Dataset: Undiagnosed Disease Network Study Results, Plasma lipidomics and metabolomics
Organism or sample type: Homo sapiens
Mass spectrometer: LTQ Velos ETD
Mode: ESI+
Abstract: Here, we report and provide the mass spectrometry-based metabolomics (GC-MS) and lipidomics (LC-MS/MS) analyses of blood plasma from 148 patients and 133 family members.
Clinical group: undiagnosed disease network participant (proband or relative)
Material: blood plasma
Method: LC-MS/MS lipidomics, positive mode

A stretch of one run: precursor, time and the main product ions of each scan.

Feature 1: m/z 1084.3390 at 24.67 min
237.0283 100; 238.0265 31; 311.1126 21; 312.1988 11; 371.0905 10; 355.0404 9; 429.1318 8; 356.0549 7; 341.0333 7; 607.0381 7; 372.1371 6; 281.0175 6; 608.2110 5; 386.1083 5

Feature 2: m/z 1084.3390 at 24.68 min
236.9927 100; 311.0250 21; 355.0212 14; 370.9521 13; 385.0074 8; 428.9966 8; 681.0313 7; 281.0026 7; 445.0551 7; 607.1719 6; 533.0194 5; 459.0178 5; 340.9396 5; 829.1208 5

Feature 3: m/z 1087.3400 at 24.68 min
237.0789 100; 238.0794 37; 239.0754 23; 207.0682 6; 223.0633 6; 311.0975 4; 163.0603 4; 221.0836 3; 240.0768 3; 312.0991 3; 225.0452 2; 281.0509 2; 208.0690 2; 149.0444 2

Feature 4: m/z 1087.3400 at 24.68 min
237.0117 100; 238.0076 49; 239.0203 30; 311.0638 13; 355.0994 10; 312.1092 9; 372.2144 8; 356.1008 8; 385.0958 8; 371.1787 7; 240.0382 6; 356.9533 6; 1055.2891 5; 281.0275 5

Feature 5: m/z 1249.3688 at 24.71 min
1201.1329 100; 1200.4094 30; 1217.0863 29; 1129.0133 9; 979.1468 8; 1233.0062 7; 1054.8815 5; 1040.9972 4; 1199.3788 4; 1216.3199 4; 1142.8280 3; 905.2587 3; 978.0109 3

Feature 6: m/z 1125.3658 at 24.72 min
1075.8046 100; 1108.6691 41; 1107.7118 37; 1010.1412 33; 544.3893 29; 1041.7843 22; 1090.7764 21; 760.3642 20; 815.6266 19; 1007.8299 17; 842.6016 16; 993.6631 16; 959.7818 16; 905.2832 16

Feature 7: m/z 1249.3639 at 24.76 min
1200.2533 100; 1215.9752 45; 1199.5421 31; 1128.0439 18; 1232.1407 17; 978.2758 9; 1141.9822 9; 1039.9592 8; 1054.0796 4; 1160.9449 3; 1231.1259 2; 1126.9963 2; 904.3013 2; 966.0855 2

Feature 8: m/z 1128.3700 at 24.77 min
1110.7827 100; 1040.0768 48; 1074.9021 36; 697.5140 36; 1109.8440 32; 1069.9480 26; 1010.6058 20; 1012.5159 19; 882.7466 16; 816.6557 16; 1083.8544 16; 1093.5367 15; 698.4320 15; 1076.8184 14

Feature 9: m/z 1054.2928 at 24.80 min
221.0840 100; 281.0507 94; 355.0690 80; 341.0171 65; 149.0446 59; 299.0609 46; 356.0697 42; 225.0422 41; 282.0508 37; 147.0652 36; 207.0321 31; 415.0359 28; 359.0269 28; 266.9988 28

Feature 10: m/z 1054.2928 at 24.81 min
355.0691 100; 281.0507 93; 221.0840 87; 341.0172 73; 149.0446 49; 299.0611 41; 225.0426 38; 415.0359 33; 359.0279 31; 147.0654 28; 207.0320 24; 285.0093 23; 266.9986 22; 239.0946 21

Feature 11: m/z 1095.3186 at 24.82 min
1077.7769 100; 1011.4792 81; 1078.7035 59; 1075.7581 59; 1035.5902 27; 1058.7483 27; 963.8679 27; 898.6263 26; 866.4761 23; 630.5477 23; 895.9014 20; 292.2056 19; 1074.7235 18; 428.3572 18

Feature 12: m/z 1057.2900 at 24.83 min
221.0840 100; 281.0504 94; 149.0446 71; 355.0694 70; 341.0174 54; 356.0704 53; 147.0654 49; 282.0509 45; 357.0667 44; 225.0424 41; 299.0612 40; 222.0845 39; 342.0182 37; 207.0320 31
